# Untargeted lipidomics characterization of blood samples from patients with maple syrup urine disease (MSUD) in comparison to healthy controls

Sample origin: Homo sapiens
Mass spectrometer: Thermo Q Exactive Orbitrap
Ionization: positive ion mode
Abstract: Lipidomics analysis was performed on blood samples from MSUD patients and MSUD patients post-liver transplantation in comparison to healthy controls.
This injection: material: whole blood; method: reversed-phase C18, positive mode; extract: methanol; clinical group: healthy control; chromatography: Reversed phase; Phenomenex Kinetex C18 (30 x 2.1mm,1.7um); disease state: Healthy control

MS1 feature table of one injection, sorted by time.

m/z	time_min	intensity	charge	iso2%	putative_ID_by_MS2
906.9136	0.30	5.9e5	-	-
488.8293	0.30	5.9e5	-	-
612.8487	0.30	5.9e5	-	-
162.8994	0.30	5.8e5	-	-
356.8548	0.30	5.7e5	-	-
344.9723	0.30	5.6e5	-	-
700.8403	0.30	5.5e5	-	-
816.8406	0.30	5.3e5	-	-
792.9633	0.30	5.1e5	-	-
750.8112	0.30	5.1e5	-	-
326.9045	0.30	5.0e5	-	-
832.8145	0.30	4.9e5	-	-
736.8359	0.30	4.8e5	-	-
390.9359	0.30	4.7e5	-	-
872.8319	0.30	4.6e5	-	-
586.8058	0.30	4.5e5	-	-
536.8348	0.30	4.5e5	-	-
954.8362	0.30	4.5e5	-	-
782.8437	0.30	4.5e5	-	-
798.8171	0.30	4.4e5	-	-
790.8290	0.30	4.4e5	-	-
528.8476	0.30	4.3e5	-	-
716.8135	0.30	4.3e5	-	-
342.8788	0.30	4.3e5	-	-
490.8267	0.30	4.3e5	-	-
668.8085	0.30	4.1e5	-	-
914.8168	0.30	4.1e5	-	-
818.8388	0.30	4.1e5	-	-
390.8523	0.30	4.0e5	-	-
708.8265	0.30	3.9e5	-	-
438.9156	0.30	3.8e5	-	-
1020.8647	0.30	3.8e5	-	-
752.8097	0.30	3.7e5	-	-
890.9400	0.30	3.6e5	-	-
320.9158	0.30	3.4e5	-	-
310.8470	0.30	3.3e5	-	-
670.8079	0.30	3.3e5	-	-
360.8840	0.30	3.2e5	-	-
834.8130	0.30	3.1e5	-	-
924.8875	0.30	3.1e5	-	-
588.8043	0.30	2.9e5	-	-
472.9396	0.30	2.8e5	-	-
916.8164	0.30	2.8e5	-	-
1036.8392	0.30	2.8e5	-	-
392.8495	0.30	2.8e5	-	-
302.9045	0.30	2.7e5	-	-
874.8321	0.30	2.7e5	-	-
930.7905	0.30	2.6e5	-	-
558.8544	0.30	2.6e5	-	-
314.2318	0.32	3.0e5	-	-
376.8577	0.32	2.8e5	-	-
207.0504	0.35	2.8e5	-	-
443.2322	0.41	4.3e5	-	-
147.1126	0.41	3.0e5	-	-
585.2697	0.43	5.5e5	-	-
409.2709	0.45	4.9e5	1	-
368.2792	0.52	2.6e5	1	-
473.2642	0.54	8.9e5	1	5
455.1658	0.54	6.5e5	-	-
432.2377	0.54	5.9e5	1	-
344.2792	0.54	4.2e5	1	-
233.0784	0.56	2.9e5	-	-
453.1668	0.60	1.1e7	1	-
387.1926	0.60	7.0e5	1	-
425.1484	0.60	5.4e5	1	-
415.2111	0.62	5.5e6	1	4
437.1931	0.62	5.7e5	1	4
370.2949	0.67	4.7e5	1	-
616.1764	0.82	4.1e6	1	9
676.2338	0.82	1.1e6	1	10
546.2824	0.82	3.2e5	1	-
614.1815	0.82	2.6e5	1	-
372.3104	0.91	4.0e5	1	-
380.2558	0.99	1.5e6	1	2
468.3083	0.99	1.3e6	1	-	LPC 14:0, C22H46NO7P [M+H]+
542.3239	0.99	4.0e5	1	-
518.3239	1.02	3.0e5	1	6	LPC 18:3, C26H48NO7P [M+H]+
398.3263	1.04	5.7e5	1	-
494.3239	1.12	2.0e6	1	5
382.2714	1.12	8.6e5	1	-
512.3346	1.12	3.1e5	1	-
424.3415	1.17	6.7e6	1	4	C25H46NO4+
448.3415	1.17	4.3e5	-	-	C27H46NO4+
568.3394	1.21	1.5e6	1	-
482.3236	1.21	9.5e5	1	-
544.3391	1.23	1.4e7	1	6
582.2948	1.23	7.1e5	1	-
566.3208	1.23	6.6e5	1	-
520.3390	1.25	4.1e7	1	5
542.3210	1.25	2.2e6	1	-	C26H50NO7P [M+Na]+
558.2948	1.25	1.8e6	1	9
526.2920	1.25	1.2e6	1	6	LPE 22:6, C27H44NO7P [M+H]+
578.3919	1.25	9.3e5	-	-
502.2921	1.28	4.0e6	1	5
478.2922	1.30	3.2e6	1	5
570.3544	1.32	6.0e5	1	-
450.3570	1.32	4.7e5	-	-	C27H48NO4+
400.3413	1.34	1.1e7	1	3	C23H46NO4+
528.3072	1.36	3.6e5	1	-
546.3543	1.38	3.2e6	1	6	LPC 20:3, C28H52NO7P [M+H]+
991.6696	1.41	3.8e6	-	-	C48H101N2O14P2+
496.3385	1.43	1.7e8	1	5
426.3567	1.43	2.4e7	1	5	C25H48NO4+
518.3207	1.43	7.8e6	1	-
534.2945	1.43	4.2e6	1	8
554.3916	1.43	3.3e6	1	-
1111.5069	1.43	3.6e5	1	-
300.2890	1.43	3.0e5	1	-
504.3074	1.43	2.8e5	1	-
478.3281	1.43	2.7e5	-	-
526.3130	1.45	3.3e6	1	-	C24H49NO9P+
601.3328	1.45	3.4e5	1	-
454.2919	1.47	6.4e6	1	4
469.3881	1.47	7.1e5	1	-
522.3546	1.49	3.1e7	1	5
544.3364	1.49	1.7e6	1	-	C26H52NNaO7P+
560.3103	1.49	1.1e6	1	-
580.4072	1.49	4.9e5	1	-
521.4194	1.49	3.3e5	1	-
452.3728	1.51	7.2e5	1	-	C27H50NO4+
572.3703	1.51	4.2e5	1	-	LPC 22:4, C30H54NO7P [M+H]+
414.3571	1.51	3.0e5	1	-
614.4829	1.51	3.0e5	1	7
480.3082	1.53	4.8e6	1	5	LPE 18:1, C23H46NO7P [M+H]+
409.3309	1.53	1.1e6	-	-	C25H45O4+
570.4567	1.53	3.6e5	1	6
482.3604	1.56	3.0e6	1	-	C24H53NO6P+
480.3441	1.56	1.9e6	1	-
530.3238	1.56	4.3e5	1	-	LPE 22:4, C27H48NO7P [M+H]+
526.4306	1.56	3.8e5	1	6
510.3555	1.60	2.1e6	1	6
548.3710	1.60	6.0e5	1	-
482.4046	1.60	3.7e5	1	-	C25H56NO7+
438.2978	1.62	3.8e6	-	-	LPE O-16:1, C21H44NO6P [M+H]+
508.3762	1.64	2.4e6	1	-
330.3364	1.67	7.0e5	1	-
428.3731	1.69	7.6e6	1	-
464.3133	1.69	2.4e6	1	-	C23H47NO6P+
589.3266	1.69	4.8e5	1	-
548.3003	1.69	2.7e5	-	-
524.3703	1.75	9.7e7	1	5
546.3521	1.75	2.1e7	1	5
562.3260	1.75	5.6e6	1	7
582.4232	1.75	3.4e6	-	-
1139.5393	1.75	3.3e5	-	-
482.3238	1.79	7.8e6	1	5
550.3863	1.79	1.0e6	1	-
430.3888	1.82	3.8e5	1	-
504.3056	1.82	2.7e5	-	-
617.4747	1.84	1.1e6	1	-
327.2268	1.84	6.8e5	-	-
653.5457	1.84	3.2e5	1	-
595.4927	1.84	2.9e5	1	-
654.3313	1.86	1.2e7	1	8
724.4092	1.86	4.4e6	1	-
637.3048	1.86	3.8e6	1	-
738.4248	1.86	1.8e6	-	-
697.3620	1.86	1.6e6	-	-
256.2632	1.86	6.9e5	1	-
612.5195	1.86	4.1e5	1	-
510.3918	1.88	1.5e6	1	-	LPC O-18:0, C26H56NO6P [M+H]+
610.4310	1.90	7.2e5	-	-	C34H60NO8+
538.3865	1.90	2.8e5	1	-	LPC 19:0, C27H56NO7P [M+H]+
466.3290	1.95	4.0e6	1	-
614.5352	1.99	2.8e5	1	9
358.3678	2.01	1.7e6	1	-	C22H48NO2+
726.5720	2.01	2.8e5	1	11
552.4023	2.03	6.3e5	1	-
682.5460	2.06	3.2e5	1	10
363.2527	2.08	4.8e5	1	-
638.5198	2.08	3.3e5	1	9	C34H72NO9+
594.4924	2.10	3.7e5	-	-
790.5584	2.12	8.7e5	1	12
284.2947	2.12	7.3e5	1	-
550.4677	2.12	3.8e5	1	9
506.4416	2.14	2.8e5	1	-
401.3414	2.17	1.0e6	1	-
956.5253	2.21	3.0e5	1	28
149.0232	2.23	2.6e5	-	-
391.2836	2.27	2.5e7	1	-
478.3886	2.27	6.3e6	1	5
413.2657	2.27	2.5e6	1	4
449.3369	2.27	2.4e6	1	4
492.4042	2.27	1.6e6	1	7
429.2397	2.27	1.5e6	1	6
149.0232	2.27	1.3e6	1	-
209.0806	2.27	1.3e6	1	-
464.3728	2.27	1.3e6	1	6	C28H50NO4+
191.0700	2.27	1.0e6	1	-
279.1587	2.27	9.5e5	1	-
450.3573	2.27	5.2e5	1	-
803.5416	2.27	4.6e5	1	12
167.0338	2.27	4.5e5	-	-
436.3416	2.27	3.6e5	1	-
476.3731	2.27	2.8e5	1	-
251.1275	2.27	2.6e5	1	-	C14H19O4+
818.5889	2.30	5.1e5	1	14
783.5727	2.30	5.0e5	1	-
430.3887	2.30	4.7e5	1	-
371.3150	2.32	1.4e7	1	4	Di(2-ethylhexyl) adipate, C22H42O4 [M+H]+
388.3416	2.32	2.7e6	1	3	C22H46NO4+
393.2972	2.32	2.0e6	1	-
458.4197	2.32	1.8e6	1	4
409.2709	2.32	9.4e5	1	-
772.5469	2.32	5.7e5	1	-
774.5622	2.32	5.4e5	1	-	C42H81NO9P+
444.4041	2.32	5.2e5	1	-
259.1901	2.32	5.2e5	1	-
472.4355	2.32	5.0e5	1	-
429.3681	2.32	4.2e5	1	-
763.6043	2.32	2.7e5	-	-
416.3727	2.32	2.7e5	1	-
301.2369	2.32	2.6e5	1	-	C17H33O4+
647.5111	2.34	2.6e6	1	-	C35H71N2O6P [M+H]+
139.1228	2.34	1.2e6	-	-	C8H15N2+
153.1385	2.34	1.2e6	-	-	C9H17N2+
130.1590	2.34	7.9e5	1	-
217.1045	2.34	3.3e5	-	-
435.3461	2.36	3.5e5	-	-
405.2992	2.36	2.8e5	1	-
673.5267	2.38	3.8e6	1	9	SM 32:2;O2, C37H73N2O6P [M+H]+
984.5553	2.38	1.6e6	1	17
832.5105	2.38	1.3e6	-	-	PS 40:8, C46H74NO10P [M+H]+
368.4246	2.38	8.3e5	1	-
708.4139	2.40	8.0e6	1	10
338.3411	2.40	6.0e6	1	-
679.3624	2.40	5.3e6	1	-
722.4295	2.40	3.3e6	1	-
694.3984	2.40	1.1e6	-	-
808.5106	2.40	9.8e5	-	-	PS 38:6, C44H74NO10P [M+H]+
661.5266	2.42	1.1e6	-	-	C36H73N2O6P [M+H]+
858.5230	2.42	2.7e5	-	-
506.4200	2.45	1.4e6	1	6
441.2968	2.45	4.6e5	1	-
419.3148	2.47	5.4e6	1	5	C26H43O4+
876.5577	2.47	2.8e6	1	28
784.5109	2.47	2.2e6	1	-	PS 36:4, C42H74NO10P [M+H]+
834.5261	2.47	1.6e6	1	-
477.3680	2.47	1.4e6	1	6
599.5023	2.47	7.5e5	1	-
423.3460	2.47	7.4e5	-	-
575.5023	2.47	7.2e5	1	-
859.5310	2.47	5.9e5	1	-
719.5680	2.47	5.6e5	1	-	C39H79N2O7P [M+H]+
520.4353	2.47	3.6e5	1	-
760.5109	2.47	3.3e5	-	-	PS 34:2, C40H74NO10P [M+H]+
457.2707	2.47	2.7e5	1	-
810.5262	2.49	7.7e6	1	-
902.5733	2.49	1.4e6	1	-	PI 38:5, C47H81O13P [M+NH4]+
687.5422	2.49	7.5e5	-	-	SM 33:2;O2, C38H75N2O6P [M+H]+
717.5527	2.49	6.9e5	-	-
625.5177	2.49	3.9e5	1	-
608.4638	2.49	3.6e5	-	-	LPC 24:0, C32H66NO7P [M+H]+
800.5776	2.49	3.5e5	-	-
802.5932	2.49	3.0e5	1	-
832.5081	2.49	2.8e5	-	-
786.5260	2.51	1.4e6	1	-
675.5420	2.53	3.4e7	1	-	SM 32:1;O2, C37H75N2O6P [M+H]+
678.5053	2.53	1.2e6	1	-	PC 28:0, C36H72NO8P [M+H]+
433.3304	2.53	4.5e5	1	-
552.1954	2.53	3.6e5	1	30
690.5053	2.55	3.7e6	1	-
714.5048	2.55	2.3e6	1	-
854.5702	2.55	6.6e5	-	-	PC 42:10, C50H80NO8P [M+H]+
701.5573	2.57	5.7e7	1	10	SM 34:2;O2, C39H77N2O6P [M+H]+
836.5411	2.57	1.8e7	1	-	PS 40:6, C46H78NO10P [M+H]+
778.5357	2.57	1.3e6	1	-
704.5205	2.57	8.2e5	1	-	C38H74NO8P [M+H]+
575.5018	2.57	7.0e5	1	-
798.5607	2.57	3.9e5	1	-
858.5228	2.57	3.8e5	-	-
772.5472	2.57	2.8e5	-	-
812.5414	2.59	7.2e7	1	20
689.5575	2.59	4.3e7	1	-
904.5884	2.59	1.1e7	1	-
788.5416	2.59	9.5e6	1	-	PS 36:2, C42H78NO10P [M+H]+
754.5361	2.59	5.8e6	1	-
627.5330	2.59	3.5e6	-	-
429.3717	2.59	3.2e6	1	-	C29H49O2+
887.5617	2.59	2.0e6	-	-
880.5885	2.59	1.9e6	-	-	PI 36:2, C45H83O13P [M+NH4]+
804.5517	2.59	1.5e6	1	-	PC 38:7, C46H78NO8P [M+H]+
721.5831	2.59	1.1e6	1	-
774.5622	2.59	1.1e6	1	-
834.5232	2.59	9.1e5	1	-
603.5330	2.59	7.9e5	1	-
863.5620	2.59	5.8e5	1	-
717.5239	2.59	4.1e5	-	-
882.5947	2.59	3.0e5	-	-
838.5562	2.61	1.4e7	1	15
730.5362	2.61	1.3e7	1	-	C40H77NO8P+
447.3458	2.61	3.2e6	1	5
727.5729	2.61	3.1e6	1	13	SM 36:3;O2, C41H79N2O6P [M+H]+
719.5679	2.61	3.0e6	1	-	C39H79N2O7P [M+H]+
826.5568	2.61	7.0e5	1	-
534.4507	2.61	2.6e5	1	-
830.5668	2.64	3.3e6	1	-
715.5729	2.64	2.6e6	-	-	SM 35:2;O2, C40H79N2O6P [M+H]+
907.6030	2.64	8.2e5	1	-
505.3988	2.64	4.9e5	1	-
712.4893	2.64	4.1e5	-	-
860.5399	2.64	2.7e5	-	-
756.5517	2.66	2.0e7	1	-
780.5516	2.66	1.9e7	1	-
692.5207	2.66	3.8e6	1	-
577.5174	2.66	9.9e5	1	-	C37H69O4+
856.5813	2.66	2.8e5	-	-
703.5729	2.68	3.0e8	1	-
725.5549	2.68	2.3e6	1	-
1485.1318	2.68	1.5e6	-	-
790.5572	2.70	2.3e7	1	-
840.5722	2.70	1.6e7	1	15
462.1453	2.70	8.3e6	-	-
744.5518	2.70	5.0e6	1	-	C41H79NO8P+
706.5365	2.70	4.3e6	-	-
738.5047	2.70	1.2e6	1	-	PE 36:5, C41H72NO8P [M+H]+
776.5783	2.70	6.5e5	1	-
605.5477	2.70	5.9e5	-	-
1487.1411	2.70	4.9e5	-	-
882.6037	2.70	3.6e5	-	-
806.5669	2.72	1.9e8	1	-	C46H81NO8P+
729.5883	2.72	4.5e7	-	-	SM 36:2;O2, C41H81N2O6P [M+H]+
732.5515	2.72	4.3e7	-	-
832.5822	2.72	7.2e6	1	-
770.5663	2.72	4.6e6	-	-
840.6186	2.72	2.9e6	1	-
794.5652	2.72	2.0e6	1	-
714.5051	2.72	1.3e6	1	-
817.5720	2.72	9.7e5	-	-
616.1746	2.72	7.3e5	-	-
866.6304	2.72	7.2e5	-	-
866.5850	2.72	3.2e5	-	-
782.5670	2.74	3.7e8	1	-
717.5882	2.74	6.5e6	1	-	C40H82N2O6P+
816.6193	2.74	2.2e6	1	-
369.3505	2.74	1.4e6	1	-
804.5482	2.74	1.2e6	1	-
195.6394	2.74	6.6e5	-	-
758.5672	2.76	6.5e8	1	-	C42H81NO8P+
761.5762	2.76	1.5e7	-	-
764.5198	2.76	8.2e6	1	-
690.5055	2.76	1.1e6	-	-
700.5696	2.76	8.5e5	-	-
1475.1462	2.76	2.7e5	-	-
784.5811	2.78	1.9e8	1	-
740.5205	2.78	4.6e7	1	-
716.5206	2.78	2.6e7	1	-
746.5668	2.78	5.4e6	1	-
720.5511	2.78	1.7e6	-	-
1474.0753	2.78	1.6e6	-	-
820.5827	2.78	1.2e6	-	-	C47H83NO8P+
842.6336	2.78	7.6e5	-	-
791.5747	2.78	5.3e5	-	-
762.5044	2.78	4.0e5	-	-
196.1429	2.78	3.4e5	-	-
766.5357	2.80	4.2e7	1	-
742.5354	2.80	3.3e7	1	11	C41H77NO8P+
766.5716	2.80	2.1e7	1	-
796.5820	2.80	1.0e7	1	24	C45H83NO8P+
1476.0864	2.80	1.2e6	-	-
816.5859	2.80	6.1e5	-	-
734.5674	2.82	1.1e8	1	-
731.6042	2.82	7.4e7	1	11	C41H84N2O6P+
768.5867	2.82	2.8e7	1	17
772.5825	2.82	1.7e7	1	-	C43H82NO8P [M+H]+
742.5718	2.82	1.2e7	1	-
748.5257	2.82	9.3e6	1	-	C43H75NO7P+
792.5873	2.82	7.5e6	1	-	PC O-38:6, C46H82NO7P [M+H]+
792.5507	2.82	2.2e6	-	-
818.6016	2.82	1.6e6	1	-	PC O-40:7, C48H84NO7P [M+H]+
756.5492	2.82	1.0e6	-	-
822.5963	2.82	8.4e5	-	-	C47H85NO8P+
1465.1604	2.82	7.2e5	-	-
190.1425	2.82	4.7e5	-	-
760.5826	2.84	5.1e8	1	12
724.5255	2.84	3.4e7	1	12
834.5981	2.84	2.7e7	1	-
794.6029	2.84	2.2e7	1	-	PC O-38:5, C46H84NO7P [M+H]+
536.1639	2.84	2.1e7	1	30
757.6199	2.84	1.6e7	1	-	SM 38:2;O2, C43H85N2O6P [M+H]+
774.5410	2.84	4.0e6	1	-	C45H77NO7P+
798.5390	2.84	1.3e6	-	-
818.6353	2.84	1.1e6	-	-
754.5359	2.84	8.2e5	-	-
810.5981	2.86	2.1e8	1	-	PC 38:4, C46H84NO8P [M+H]+
750.5409	2.86	3.0e7	1	-
184.0730	2.86	3.9e6	1	-	C5H15NO4P+
1478.1100	2.86	2.6e6	1	43
692.5206	2.86	2.4e6	-	-	PE 32:0, C37H74NO8P [M+H]+
784.6374	2.86	2.1e6	-	-
700.5254	2.86	2.0e6	-	-
832.5803	2.86	1.1e6	-	-
780.5875	2.86	8.3e5	1	-
185.0569	2.86	5.9e5	-	-
124.9998	2.86	3.0e5	-	-
848.5547	2.86	2.7e5	-	-
786.5983	2.89	3.4e8	1	-	C44H85NO8P+
718.5362	2.89	5.6e7	1	-
809.6506	2.89	7.4e6	1	-
745.6204	2.89	2.9e6	-	-
